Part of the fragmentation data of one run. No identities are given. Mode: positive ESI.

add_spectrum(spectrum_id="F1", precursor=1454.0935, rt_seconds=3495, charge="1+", msms=[(339.305,0.03),(364.238,0.21),(389.282,0.12),(390.256,0.09),(392.211,0.03),(561.499,0.05),(611.526,0.10),(702.493,0.30),(734.655,0.04),(752.541,1.00),(776.557,0.02),(778.675,0.03),(924.735,0.10),(974.717,0.09),(1000.963,0.05)])

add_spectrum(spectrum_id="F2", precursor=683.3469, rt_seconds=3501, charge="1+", msms=[(291.314,0.19),(309.235,1.00),(314.274,0.04),(339.979,0.31),(370.365,0.06),(536.423,0.02),(537.576,0.03),(559.694,0.02),(626.409,0.05),(627.580,0.16),(664.394,0.07),(665.681,0.44),(666.345,0.83)])

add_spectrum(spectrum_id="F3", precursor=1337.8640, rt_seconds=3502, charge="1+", msms=[(566.582,0.03),(568.546,0.04),(630.730,0.17),(641.609,0.02),(647.748,0.03),(648.876,0.07),(756.502,0.04),(770.703,0.24),(772.164,0.17),(772.797,1.00),(774.781,0.05),(786.732,0.06),(788.410,0.02),(792.805,0.02),(797.891,0.10),(798.815,0.03),(810.825,0.05),(812.793,0.05),(813.694,0.02),(819.574,0.02),(952.895,0.02),(954.839,0.16),(971.412,0.02),(972.054,0.02),(972.750,0.15),(1013.946,0.03),(1116.873,0.28),(1133.915,0.05),(1134.962,0.15),(1157.945,0.02),(1175.670,0.03),(1319.861,0.40),(1329.203,0.03)])

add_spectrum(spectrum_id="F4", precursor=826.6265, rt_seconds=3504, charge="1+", msms=[(184.067,1.00),(307.287,0.07),(309.285,0.11),(641.659,0.05),(767.646,0.14)])

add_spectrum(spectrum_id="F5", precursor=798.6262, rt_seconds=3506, msms=[(184.062,1.00),(185.041,0.15),(186.069,0.04),(657.635,0.06),(755.590,0.13)])

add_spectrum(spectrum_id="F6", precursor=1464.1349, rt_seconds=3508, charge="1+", msms=[(500.181,0.09),(620.083,0.11),(638.488,0.04),(658.558,0.08),(676.572,0.07),(697.580,0.06),(718.653,0.24),(720.790,0.14),(734.710,0.12),(744.680,0.05),(746.629,0.68),(755.530,0.06),(760.535,0.19),(763.737,0.11),(796.727,1.00),(803.676,0.12),(812.689,0.04),(825.761,0.17),(832.626,0.04),(838.834,0.12),(841.114,0.08),(884.754,0.09),(898.872,0.05),(905.544,0.09),(948.888,0.03),(1143.039,0.03),(1447.052,0.15)])

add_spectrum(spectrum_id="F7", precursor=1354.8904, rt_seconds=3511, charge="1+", msms=[(566.706,0.13),(567.694,0.09),(788.675,1.00),(789.714,0.70)])

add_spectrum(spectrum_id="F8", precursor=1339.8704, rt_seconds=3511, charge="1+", msms=[(309.352,0.03),(552.591,0.03),(566.731,0.05),(567.735,0.05),(568.525,0.03),(631.776,0.04),(632.803,0.03),(691.376,0.02),(763.173,0.02),(770.748,0.03),(772.652,1.00),(773.655,0.28),(774.728,0.17),(787.259,0.05),(788.738,0.56),(937.709,0.04),(954.705,0.03),(956.695,0.13),(970.633,0.03),(973.564,0.04),(974.813,0.04),(1063.994,0.02),(1118.301,0.08),(1119.030,0.08),(1137.095,0.03),(1177.787,0.04),(1191.889,0.04),(1321.965,0.16)])

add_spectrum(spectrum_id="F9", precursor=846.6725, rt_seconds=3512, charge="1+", msms=[(184.045,0.33),(659.712,0.06),(660.681,0.08),(661.636,0.54),(705.646,1.00),(706.266,0.03),(786.664,0.02),(787.585,0.11),(788.679,0.50),(828.748,0.03),(829.822,0.03),(846.668,0.03)])

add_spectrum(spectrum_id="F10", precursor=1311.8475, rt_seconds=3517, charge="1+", msms=[(524.579,0.02),(566.698,0.12),(604.688,0.02),(746.632,1.00),(747.387,0.03),(762.691,0.04),(772.659,0.10),(774.928,0.03),(788.633,0.55),(928.786,0.02),(1090.835,0.04),(1293.313,0.05),(1294.021,0.06)])

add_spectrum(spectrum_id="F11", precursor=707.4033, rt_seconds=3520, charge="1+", msms=[(184.162,0.03),(322.024,0.36),(333.353,0.28),(351.346,1.00),(566.659,0.03),(688.671,0.03),(689.674,0.13),(690.440,0.56)])

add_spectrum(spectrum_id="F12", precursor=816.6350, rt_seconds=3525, msms=[(184.049,1.00),(185.045,0.28),(186.124,0.10),(631.777,0.03),(675.726,0.02),(757.625,0.02),(773.601,0.06)])

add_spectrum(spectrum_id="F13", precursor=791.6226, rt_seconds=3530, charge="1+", msms=[(125.000,0.04),(184.073,1.00),(185.077,0.31),(186.078,0.21),(187.081,0.03)])

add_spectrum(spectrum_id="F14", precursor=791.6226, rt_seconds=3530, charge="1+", msms=[(184.064,1.00),(185.043,0.30),(186.065,0.19)])

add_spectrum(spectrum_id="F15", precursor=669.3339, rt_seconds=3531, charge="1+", msms=[(283.263,1.00),(284.266,0.20),(311.294,0.99),(312.297,0.22),(501.312,0.04),(539.365,0.03),(557.374,0.40),(613.437,0.21)])

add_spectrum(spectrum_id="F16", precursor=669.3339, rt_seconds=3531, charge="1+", msms=[(283.289,0.72),(284.266,0.14),(295.274,0.19),(311.300,0.85),(312.334,0.19),(340.064,0.06),(557.376,0.10),(613.466,1.00),(650.669,0.07),(651.633,0.13),(652.352,0.17)])

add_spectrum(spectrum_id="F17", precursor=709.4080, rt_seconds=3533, msms=[(181.207,0.02),(184.105,0.02),(322.023,0.24),(323.058,0.15),(324.025,0.30),(333.327,0.25),(334.385,0.14),(335.379,0.17),(340.400,0.02),(351.377,1.00),(352.386,0.50),(353.365,0.66),(563.677,0.06),(584.705,0.03),(585.681,0.04),(597.593,0.03),(650.769,0.02),(651.519,0.03),(652.728,0.07),(653.586,0.28),(664.728,0.03),(689.625,0.02),(690.893,0.22),(691.821,0.45),(692.450,0.92)])

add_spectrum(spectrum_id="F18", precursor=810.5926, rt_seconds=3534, msms=[(184.102,0.07),(627.655,0.18),(751.665,1.00),(752.635,0.04)])

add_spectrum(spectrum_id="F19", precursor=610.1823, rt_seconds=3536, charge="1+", msms=[(147.065,0.04),(149.045,0.15),(221.084,0.30),(225.043,0.02),(239.095,0.10),(266.999,0.10),(281.051,0.19),(283.263,0.03),(285.009,0.22),(299.061,0.15),(326.966,0.03),(344.976,0.04),(355.070,1.00),(400.984,0.14),(415.036,0.10),(418.994,0.05),(489.054,0.02)])

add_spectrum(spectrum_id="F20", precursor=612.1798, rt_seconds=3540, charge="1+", msms=[(147.065,0.05),(149.045,0.22),(150.043,0.03),(151.042,0.05),(167.055,0.03),(221.084,0.36),(222.084,0.09),(223.081,0.15),(239.095,0.12),(241.091,0.05),(264.268,0.13),(266.999,0.10),(268.000,0.03),(268.996,0.07),(281.051,0.16),(282.052,0.07),(283.048,0.13),(285.009,0.19),(286.010,0.08),(287.006,0.16),(299.061,0.14),(300.061,0.05),(301.058,0.10),(328.962,0.04),(355.070,0.65),(356.070,0.37),(357.067,1.00),(400.983,0.05),(401.985,0.04),(402.982,0.20),(415.037,0.04),(416.036,0.03),(417.034,0.13),(420.993,0.06),(499.332,0.05),(555.397,0.03)])

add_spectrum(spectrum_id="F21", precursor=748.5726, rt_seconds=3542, msms=[(184.050,0.18),(185.059,0.03),(605.651,0.08),(606.620,0.12),(607.602,1.00)])

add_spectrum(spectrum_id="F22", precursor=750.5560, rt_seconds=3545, msms=[(184.052,0.11),(185.130,0.04),(186.203,0.03),(195.184,0.02),(361.297,0.14),(364.262,0.42),(387.421,0.26),(390.409,0.55),(391.149,0.03),(393.716,0.03),(565.738,0.08),(606.639,0.10),(607.699,0.53),(608.709,0.45),(609.664,1.00),(645.822,0.02),(651.730,0.07),(652.706,0.02),(663.552,0.33),(664.508,0.09),(687.216,0.02),(693.949,0.05),(697.815,0.02),(707.596,0.22),(715.896,0.02),(732.743,0.28),(733.850,0.12),(741.321,0.04)])

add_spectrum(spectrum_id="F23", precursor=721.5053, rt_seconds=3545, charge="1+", msms=[(124.999,0.07),(184.073,1.00),(185.077,0.22),(186.078,0.04),(230.251,0.02),(299.857,0.02),(393.724,0.02),(466.868,0.02),(495.265,0.11),(529.740,0.02),(551.327,0.04),(618.840,0.02),(657.950,0.03),(679.535,0.02),(693.633,0.02),(706.357,0.02)])

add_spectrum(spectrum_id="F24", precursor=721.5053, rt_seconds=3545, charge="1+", msms=[(184.075,0.74),(185.022,0.13),(465.536,0.02),(551.645,0.03),(579.891,0.14),(580.627,0.38),(581.591,1.00),(663.422,0.60),(666.615,0.02),(703.923,0.03),(704.684,0.05),(705.559,0.07)])

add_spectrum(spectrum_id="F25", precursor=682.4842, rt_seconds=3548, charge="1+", msms=[(161.192,0.03),(176.031,0.02),(177.161,0.03),(184.130,0.04),(199.173,0.02),(242.137,0.02),(325.841,0.04),(331.311,0.02),(350.337,0.03),(383.272,0.04),(397.188,0.03),(409.136,0.03),(411.454,0.09),(426.960,0.04),(439.432,0.04),(479.568,0.04),(484.945,0.04),(513.525,0.05),(549.579,0.22),(563.604,0.03),(570.548,0.03),(580.733,0.05),(584.552,0.02),(598.578,0.03),(603.790,0.05),(622.744,0.07),(624.784,0.03),(626.587,0.24),(630.623,0.05),(647.693,0.09),(649.843,0.02),(655.491,0.04),(662.783,0.03),(663.739,0.02),(664.762,0.40),(665.545,1.00)])

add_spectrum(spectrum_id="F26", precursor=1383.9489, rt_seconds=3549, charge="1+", msms=[(566.704,0.05),(582.542,0.08),(595.793,0.08),(613.576,0.17),(646.887,0.09),(784.594,0.09),(788.803,0.09),(800.062,0.08),(801.814,0.05),(1020.953,1.00),(1043.015,0.06),(1115.924,0.10),(1183.036,0.64),(1266.038,0.07),(1367.173,0.14)])

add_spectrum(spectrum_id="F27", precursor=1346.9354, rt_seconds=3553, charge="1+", msms=[(441.342,0.08),(528.423,0.14),(553.426,0.05),(581.686,0.08),(591.641,0.02),(639.697,0.43),(641.806,0.07),(656.825,0.37),(657.684,0.72),(760.831,0.04),(761.855,0.03),(762.640,0.05),(763.878,0.11),(819.927,0.29),(853.527,0.06),(860.021,0.05),(860.882,0.07),(980.878,0.17),(981.928,0.56),(1022.993,0.05),(1142.033,0.10),(1143.934,1.00),(1218.533,0.07),(1329.588,0.17),(1330.305,0.05)])

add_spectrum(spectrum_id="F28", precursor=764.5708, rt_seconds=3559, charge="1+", msms=[(184.061,1.00),(185.060,0.37),(186.170,0.09),(375.188,0.04),(378.348,0.12),(382.374,0.02),(387.387,0.04),(388.049,0.02),(404.438,0.29),(525.652,0.03),(579.611,0.93),(584.755,0.11),(623.648,0.06),(663.630,0.18),(721.826,0.03),(746.957,0.10),(747.879,0.04)])

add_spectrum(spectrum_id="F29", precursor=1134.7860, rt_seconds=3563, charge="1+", msms=[(612.700,0.04),(630.696,0.64),(648.786,0.10),(792.781,0.07),(810.878,0.05),(954.850,0.17),(972.228,0.03),(972.862,0.11),(1116.895,1.00)])

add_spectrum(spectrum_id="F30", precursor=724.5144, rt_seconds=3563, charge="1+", msms=[(311.313,1.00),(361.299,0.19),(364.258,0.68),(581.567,0.02),(663.550,0.09),(664.413,0.05),(665.466,0.19),(667.529,0.03),(681.659,0.03),(706.564,0.12),(707.644,0.04)])

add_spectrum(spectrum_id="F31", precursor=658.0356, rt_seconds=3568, msms=[(145.042,0.08),(163.173,0.04),(175.225,0.07),(201.190,0.07),(247.224,0.04),(264.328,0.05),(271.330,0.04),(299.292,0.13),(301.254,0.04),(309.253,0.04),(319.288,0.07),(327.320,0.06),(341.323,0.05),(367.315,0.06),(371.402,0.06),(372.434,0.05),(373.338,0.21),(375.433,0.07),(401.312,0.07),(421.203,0.06),(429.501,0.05),(443.434,0.05),(500.324,0.06),(546.421,0.04),(566.718,0.04),(583.689,0.06),(599.710,0.05),(600.936,0.08),(601.783,0.13),(602.441,0.05),(615.641,0.06),(621.683,0.16),(622.826,0.05),(639.646,1.00),(640.655,0.44),(641.660,0.23)])

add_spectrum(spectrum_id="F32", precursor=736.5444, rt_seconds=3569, msms=[(184.073,1.00),(185.077,0.24),(186.077,0.06),(227.201,0.04),(228.202,0.03),(266.284,0.28),(283.264,0.05),(284.267,0.04),(292.300,0.04),(294.315,0.09),(295.319,0.02),(311.297,0.02),(551.327,0.06),(607.391,0.12),(663.454,0.06)])

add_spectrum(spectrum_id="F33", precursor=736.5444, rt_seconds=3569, msms=[(184.039,0.67),(185.079,0.13),(186.020,0.05),(227.275,0.09),(228.254,0.05),(255.307,0.06),(266.239,0.31),(268.313,0.04),(283.253,0.17),(284.301,0.11),(285.313,0.04),(294.331,0.10),(295.368,0.03),(311.336,0.10),(312.374,0.09),(465.458,0.05),(491.320,0.02),(547.447,0.03),(550.486,0.02),(551.550,0.13),(582.698,0.03),(594.630,0.02),(595.623,0.10),(607.533,0.07),(612.628,0.02),(641.230,0.03),(663.452,1.00),(664.696,0.04),(693.611,0.02),(701.537,0.07),(717.708,0.02),(718.808,0.12),(719.713,0.11)])

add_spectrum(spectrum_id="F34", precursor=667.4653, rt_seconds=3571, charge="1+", msms=[(440.205,0.02),(441.209,0.14),(442.212,0.18),(443.215,0.10),(496.267,0.09),(497.272,0.38),(498.274,1.00),(499.277,0.74),(553.335,0.10),(554.337,0.36),(555.340,0.45),(592.634,0.02),(610.398,0.04),(611.404,0.08)])

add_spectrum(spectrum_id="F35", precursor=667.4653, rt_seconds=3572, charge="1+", msms=[(553.512,0.03),(554.393,0.08),(555.398,0.11),(609.491,0.04),(610.495,0.38),(611.470,1.00)])

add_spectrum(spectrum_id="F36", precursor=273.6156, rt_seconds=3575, msms=[(154.118,0.09),(196.199,0.12),(199.119,0.46),(202.253,0.09),(232.065,0.09),(255.223,1.00),(256.304,0.09),(257.213,0.45)])

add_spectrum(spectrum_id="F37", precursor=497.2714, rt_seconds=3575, msms=[(328.081,0.02),(383.140,0.04),(384.144,0.15),(385.147,0.09),(439.202,0.07),(440.206,0.55),(441.209,0.49),(497.271,1.00)])

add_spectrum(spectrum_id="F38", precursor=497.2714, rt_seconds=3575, msms=[(384.408,0.05),(440.222,1.00),(441.083,0.19)])

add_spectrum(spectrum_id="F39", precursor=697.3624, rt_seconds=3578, msms=[(305.341,0.21),(323.340,1.00),(340.093,0.26),(678.534,0.04),(679.740,0.23),(680.370,0.69)])

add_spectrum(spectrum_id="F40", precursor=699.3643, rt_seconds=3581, msms=[(223.241,0.02),(305.226,0.12),(306.292,0.09),(307.378,0.12),(323.329,1.00),(324.325,0.35),(325.334,0.40),(340.072,0.15),(341.006,0.09),(341.979,0.20),(459.660,0.02),(679.420,0.05),(680.602,0.11),(681.736,0.41),(682.476,0.86)])

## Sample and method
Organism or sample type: Homo sapiens
Mass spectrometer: LTQ Orbitrap Velos
Extract: MPLEx chloroform phase (lipids)
Material: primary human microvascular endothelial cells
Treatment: mock infection
Time: 0 h
Method: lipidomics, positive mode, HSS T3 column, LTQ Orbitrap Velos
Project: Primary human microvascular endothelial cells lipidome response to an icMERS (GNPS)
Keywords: omics, lipidomics, MERS-CoV
